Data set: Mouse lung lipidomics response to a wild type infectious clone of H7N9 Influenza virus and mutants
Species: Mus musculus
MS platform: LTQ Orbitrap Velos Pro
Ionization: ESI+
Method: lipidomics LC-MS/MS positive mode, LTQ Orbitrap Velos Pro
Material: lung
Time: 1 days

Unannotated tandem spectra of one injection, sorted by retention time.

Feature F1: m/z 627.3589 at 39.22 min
  194.9997/18
  341.2977/100
  395.3097/5
  567.4106/5
  571.4183/7
  582.4812/6
  609.3309/23
  610.4274/11

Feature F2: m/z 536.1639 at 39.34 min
  147.0654/6
  149.0446/60
  167.0552/12
  221.0838/12
  223.0630/9
  225.0426/6
  239.0942/7
  281.0508/80
  299.0614/100
  326.9651/8
  341.0173/10
  344.9759/25
  359.0279/16
  415.0360/39

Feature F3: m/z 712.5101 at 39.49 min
  211.0126/4
  245.2935/4
  265.3221/6
  291.2802/4
  301.2319/13
  302.3098/5
  361.2178/17
  364.8582/5
  389.3261/7
  393.3785/7
  394.3102/8
  439.7326/4
  476.3721/4
  571.5120/6
  576.6259/33
  582.2180/5
  588.6962/6
  608.9042/4
  614.3721/5
  631.5240/14
  649.6033/8
  652.5231/9
  667.4242/8
  675.5776/5
  676.5231/5
  694.4882/21
  695.2675/12
  712.5126/100

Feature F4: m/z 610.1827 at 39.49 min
  149.0447/16
  221.0839/27
  239.0944/13
  266.9985/6
  281.0510/15
  285.0093/30
  299.0614/18
  344.9758/4
  355.0694/100
  400.9842/11
  415.0359/9
  418.9950/7

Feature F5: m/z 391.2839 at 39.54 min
  71.0880/12
  113.0148/39
  148.9297/100
  167.0189/21
  261.0979/22
  279.1076/93
  373.3269/7

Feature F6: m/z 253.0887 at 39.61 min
  141.1665/7
  151.0837/6
  165.1639/6
  168.9828/16
  174.9787/4
  193.1150/10
  194.9731/73
  197.0327/12
  207.1522/14
  209.2510/5
  210.9778/84
  217.1782/20
  235.1521/100
  236.1541/9

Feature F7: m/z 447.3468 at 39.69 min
  99.1097/15
  141.0260/84
  149.0528/9
  166.9873/11
  289.0762/100
  307.1520/88
  308.0637/5
  429.4177/6
  431.0959/33

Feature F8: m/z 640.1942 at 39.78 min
  281.0163/71
  297.0164/100
  298.9988/21
  311.3022/6
  355.0034/38
  371.1297/11
  372.9656/14
  455.4077/13
  519.3443/4
  555.3231/5
  558.6685/9
  559.4769/12
  564.6158/4
  576.6492/11
  577.6428/23
  579.3895/7
  580.5340/8
  581.3955/5
  582.2484/8
  583.3282/22
  584.2908/8
  593.8430/5
  594.5558/20
  595.2938/71
  621.5643/14
  622.5189/28
  623.6887/9

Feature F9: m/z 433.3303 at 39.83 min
  99.0901/16
  127.0717/47
  141.0873/56
  149.0052/15
  275.0995/99
  275.8098/4
  289.0930/100
  293.1521/16
  307.2082/15
  321.0383/8
  322.9159/7

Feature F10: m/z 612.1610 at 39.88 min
  149.0447/28
  151.0409/4
  221.0833/34
  222.0849/8
  223.0801/12
  239.0943/13
  241.0920/5
  281.0502/14
  282.0523/6
  283.0471/6
  285.0092/29
  286.0095/13
  287.0059/25
  299.0614/22
  300.0620/4
  301.0582/15
  326.2074/4
  346.9758/5
  355.0694/68
  356.0697/38
  357.0674/100
  402.9811/13
  417.0330/12
  420.9908/4

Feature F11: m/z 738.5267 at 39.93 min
  184.2033/10
  198.9598/24
  246.9830/10
  307.1907/12
  309.3752/10
  375.3502/43
  465.3990/13
  476.5564/9
  493.5668/10
  537.4962/14
  553.5306/32
  570.8040/14
  597.6121/100
  602.7825/11
  637.3373/12
  638.9444/25
  654.5343/13
  657.6208/32
  662.6283/17
  665.5610/10
  675.0052/23
  675.8014/29
  678.6565/11
  680.6959/32
  693.5273/76
  702.7079/10
  720.6051/98
  721.5701/29

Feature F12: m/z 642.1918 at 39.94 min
  195.0660/14
  281.0932/54
  282.0310/21
  283.0853/49
  297.1024/53
  298.1303/44
  299.1485/100
  301.1847/17
  309.0254/18
  355.1359/48
  357.0944/15
  371.1482/48
  372.8528/15
  375.2109/15
  560.6274/16
  561.5714/14
  578.8708/37
  579.5905/26
  583.4752/12
  584.5623/18
  593.2457/60
  595.3767/12
  596.6576/33
  597.3309/98
  607.4310/20
  623.5013/57
  624.3978/53
  625.5186/20
